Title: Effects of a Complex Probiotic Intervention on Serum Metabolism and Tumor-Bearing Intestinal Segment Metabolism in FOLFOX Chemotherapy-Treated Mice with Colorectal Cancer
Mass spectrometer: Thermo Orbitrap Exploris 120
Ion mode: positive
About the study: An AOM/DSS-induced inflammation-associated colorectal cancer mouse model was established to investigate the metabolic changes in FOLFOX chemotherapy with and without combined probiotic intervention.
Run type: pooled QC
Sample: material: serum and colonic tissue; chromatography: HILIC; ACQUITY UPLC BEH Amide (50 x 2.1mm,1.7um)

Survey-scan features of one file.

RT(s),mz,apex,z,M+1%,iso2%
130,526.350,3.5e5,-,-,-
130,508.340,2.9e5,-,-,-
130,274.201,2.7e5,-,-,-
130,257.074,2.5e5,-,-,-
130,600.330,2.2e5,1,36,-
130,135.092,1.9e5,-,-,-
130,216.113,1.6e5,-,-,-
130,574.291,1.6e5,-,-,-
130,199.087,1.3e5,-,-,-
130,146.093,5.8e4,-,-,-
131,360.275,2.0e6,1,20,-
131,160.133,1.5e6,1,10,-
131,333.171,4.5e5,-,-,-
131,316.145,4.3e5,1,20,-
131,760.462,3.4e5,2,76,-
131,166.038,1.6e5,-,-,-
131,101.107,7.3e4,-,-,-
131,358.259,1.4e6,-,-,-
131,426.321,1.2e6,1,27,-
131,609.364,4.7e5,-,-,-
131,550.291,3.2e5,1,28,-
131,99.092,2.8e5,-,-,-
131,355.263,2.3e5,-,-,-
131,189.113,1.6e5,-,-,-
131,203.022,1.3e5,-,-,-
131,224.074,8.2e4,-,-,-
132,534.318,1.0e6,1,27,-
132,538.351,7.7e5,1,26,-
132,272.128,2.6e5,-,-,-
132,782.475,2.5e5,2,77,-
132,373.274,2.3e5,-,-,-
132,372.275,1.2e5,-,-,-
132,265.117,8.9e4,-,-,-
133,498.319,9.3e5,-,-,-
133,113.046,9.4e4,-,-,-
133,398.124,9.3e4,-,-,-
133,414.098,8.6e4,-,-,-
133,642.153,6.1e4,-,-,-
133,128.082,8.7e5,-,-,-
133,576.330,5.3e5,1,30,-
133,185.071,5.1e5,-,-,-
133,202.097,4.7e5,-,-,-
133,376.142,3.8e5,-,-,-
133,804.487,1.9e5,2,84,-
133,527.661,1.8e5,-,-,-
133,344.228,1.8e5,-,-,-
133,139.048,1.6e5,-,-,-
133,458.348,9.4e4,-,-,-
133,204.077,9.3e4,-,-,-
133,164.082,8.6e4,-,-,-
133,88.112,7.5e4,-,-,-
133,113.107,7.3e4,-,-,-
133,72.044,6.3e4,-,-,-
134,146.027,1.4e6,-,-,-
134,131.082,6.1e5,-,-,-
134,205.097,4.2e5,-,-,-
134,180.102,3.8e5,-,-,-
134,143.082,2.7e5,-,-,-
134,112.059,2.7e5,1,16,-
134,129.102,2.0e5,-,-,-
134,578.346,1.9e5,-,-,-
134,149.071,1.4e5,-,-,-
134,134.118,1.3e5,-,-,-
134,340.137,1.1e5,-,-,-
134,512.985,1.1e5,-,-,-
134,174.079,9.1e4,-,-,-
134,198.112,6.4e4,-,-,-
135,255.080,2.1e5,-,-,-
135,318.210,1.7e5,-,-,-
135,120.056,1.5e5,-,-,-
135,179.118,1.0e5,-,-,-
135,510.320,1.0e5,-,-,-
136,108.056,2.7e6,1,6,-
136,330.227,7.8e5,-,-,-
136,538.387,2.7e5,-,-,-
136,557.012,2.3e5,3,86,-
136,527.995,1.4e5,3,48,-
136,272.186,1.2e5,-,-,-
136,826.501,1.2e5,2,93,-
136,170.129,8.8e4,-,-,-
136,195.113,7.5e4,-,-,-
136,233.128,7.0e4,-,-,-
136,282.049,2.8e6,1,9,7
136,266.075,2.5e6,1,9,-
136,194.037,1.3e6,-,-,-
136,220.137,1.1e6,-,-,-
136,130.098,1.0e6,1,6,-
136,509.160,7.1e5,1,19,-
136,97.040,5.0e5,-,-,-
136,211.063,4.8e5,-,-,-
136,552.330,4.4e5,1,32,-
136,196.034,4.1e5,-,-,-
136,203.110,3.4e5,-,-,-
136,81.045,3.1e5,-,-,-
136,169.061,2.7e5,-,-,-
136,267.059,2.2e5,-,-,-
136,542.338,2.0e5,3,86,-
136,571.687,2.0e5,3,98,-
136,172.097,1.7e5,-,-,-
136,525.134,1.4e5,-,-,-
136,114.128,1.3e5,-,-,-
136,357.152,1.2e5,-,-,-
136,361.117,8.0e4,-,-,-
136,367.026,6.9e4,-,-,-
136,169.134,6.0e4,-,-,-
137,402.285,1.1e6,1,23,-
137,400.269,5.3e5,1,21,-
137,474.225,4.7e5,-,-,-
137,70.029,4.6e5,-,-,-
137,102.066,2.4e5,-,-,-
137,152.071,2.3e5,-,-,-
137,586.362,1.6e5,3,65,-
137,206.118,1.4e5,-,-,-
137,848.513,9.2e4,2,89,-
137,601.372,8.2e4,-,-,-
138,332.243,2.5e6,1,19,-
138,144.066,7.9e5,1,7,-
138,450.198,1.9e5,-,-,-
138,150.077,1.6e5,-,-,-
138,274.144,9.3e4,-,-,-
138,870.526,5.8e4,2,78,-
138,175.063,5.5e5,-,-,-
138,328.212,1.2e5,-,-,-
139,150.064,4.8e5,-,-,-
139,359.229,4.0e5,-,-,-
139,294.170,2.5e5,-,-,-
139,236.165,2.3e5,-,-,-
139,285.131,2.1e5,-,-,-
139,478.198,7.9e4,-,-,-
139,601.038,7.1e4,-,-,-
139,118.123,7.1e4,-,-,-
139,111.066,6.2e4,-,-,-
140,258.108,4.6e5,-,-,-
140,398.254,1.8e5,-,-,-
140,608.320,6.8e4,-,-,-
141,87.092,2.8e5,-,-,-
141,151.087,1.9e5,-,-,-
141,119.064,1.1e5,-,-,-
141,359.150,8.9e4,-,-,-
141,216.077,8.8e4,-,-,-
141,107.967,7.2e4,-,-,-
141,177.102,2.9e6,1,11,-
141,129.102,5.0e5,-,-,-
141,398.192,2.4e5,-,-,-
141,108.048,1.2e5,-,-,-
141,292.949,1.2e5,-,-,-
141,148.039,1.0e5,-,-,-
141,276.975,1.0e5,-,-,-
141,250.038,1.0e5,-,-,-
141,88.087,6.7e4,-,-,-
141,197.128,6.3e4,-,-,-
141,615.713,6.0e4,3,89,-
142,130.098,1.3e6,-,-,-
142,448.210,3.9e5,-,-,-
142,258.170,3.8e5,1,12,-
142,402.285,3.5e5,-,-,-
142,316.212,3.2e5,1,16,-
142,176.082,1.4e5,-,-,-
142,412.267,8.9e4,-,-,-
142,184.108,8.3e4,-,-,-
142,174.112,7.1e4,-,-,-
142,168.074,6.7e4,-,-,-
142,156.102,5.8e4,-,-,-
143,244.079,7.0e5,1,9,-
143,260.053,4.5e5,-,-,-
143,112.087,2.8e5,-,-,-
143,153.063,2.2e5,-,-,-
143,248.103,2.0e5,-,-,-
143,263.139,2.0e5,-,-,-
143,139.098,1.1e5,-,-,-
143,664.346,9.5e4,-,-,-
143,376.142,7.8e4,-,-,-
143,169.037,5.9e4,-,-,-
144,332.243,2.6e5,-,-,-
144,270.113,6.3e4,-,-,-
144,204.087,2.0e5,-,-,-
144,366.227,1.7e5,-,-,-
144,115.087,8.6e4,-,-,-
144,222.097,7.5e4,-,-,-
145,175.087,2.4e6,1,12,-
145,192.113,2.2e6,1,10,-
145,172.063,1.3e6,-,-,-
145,83.060,8.0e5,-,-,-
145,191.095,4.5e5,-,-,-
145,112.059,3.7e5,-,-,-
145,97.076,3.4e5,-,-,-
145,184.073,3.4e5,-,-,-
145,155.060,3.0e5,-,-,-
145,176.147,2.1e5,-,-,-
145,158.154,1.6e5,-,-,-
145,104.992,1.4e5,-,-,-
145,146.060,1.4e5,-,-,-
145,188.092,1.2e5,-,-,-
145,210.073,1.2e5,-,-,-
145,245.099,1.1e5,-,-,-
145,156.068,1.1e5,-,-,-
145,154.061,1.1e5,-,-,-
145,95.060,5.7e4,-,-,-
146,374.254,1.4e6,1,23,-
146,345.135,2.9e5,-,-,-
